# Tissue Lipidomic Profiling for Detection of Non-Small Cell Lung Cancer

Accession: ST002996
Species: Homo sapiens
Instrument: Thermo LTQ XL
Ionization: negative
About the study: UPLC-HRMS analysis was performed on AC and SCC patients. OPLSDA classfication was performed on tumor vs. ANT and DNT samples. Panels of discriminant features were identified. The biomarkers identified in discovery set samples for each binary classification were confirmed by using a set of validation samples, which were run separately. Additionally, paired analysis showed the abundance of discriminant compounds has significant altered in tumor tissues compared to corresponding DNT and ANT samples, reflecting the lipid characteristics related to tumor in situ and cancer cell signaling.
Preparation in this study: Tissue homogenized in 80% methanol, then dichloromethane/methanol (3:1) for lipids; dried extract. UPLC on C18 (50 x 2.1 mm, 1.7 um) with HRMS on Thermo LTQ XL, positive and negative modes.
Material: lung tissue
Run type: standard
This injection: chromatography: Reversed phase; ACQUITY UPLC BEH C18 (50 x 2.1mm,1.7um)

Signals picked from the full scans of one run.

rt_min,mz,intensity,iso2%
16.77,112.951,5.8e4,-
16.77,596.072,5.0e4,-
16.77,310.090,4.9e4,-
16.77,325.078,4.8e4,-
16.77,115.039,4.5e4,-
16.77,421.036,4.3e4,-
16.79,215.032,5.4e4,-
16.79,181.044,4.2e4,-
16.79,743.182,4.1e4,-
16.79,185.081,3.4e4,-
16.81,472.132,5.0e4,-
16.83,246.852,5.1e4,-
16.84,462.064,4.9e4,-
16.84,778.164,4.2e4,-
16.86,121.943,5.8e4,-
16.86,178.014,5.5e4,-
16.86,361.164,4.8e4,-
16.86,167.035,3.5e4,-
16.88,924.981,5.2e4,-
16.88,159.066,5.1e4,-
16.88,126.019,4.1e4,-
16.88,249.047,3.6e4,-
16.88,164.034,3.6e4,-
16.88,186.040,3.0e4,-
16.90,327.071,5.5e4,-
16.90,243.180,4.9e4,-
16.90,387.325,4.4e4,-
16.90,172.051,4.2e4,-
16.94,154.014,5.9e4,-
16.94,305.952,5.2e4,-
16.94,123.019,3.6e4,-
16.94,255.922,3.2e4,-
16.96,708.189,5.1e4,-
16.96,111.008,3.5e4,-
16.98,775.172,5.0e4,-
16.98,193.035,5.0e4,-
16.98,442.894,4.9e4,-
16.98,307.146,3.9e4,-
16.98,189.076,3.2e4,-
17.00,286.862,4.4e4,-
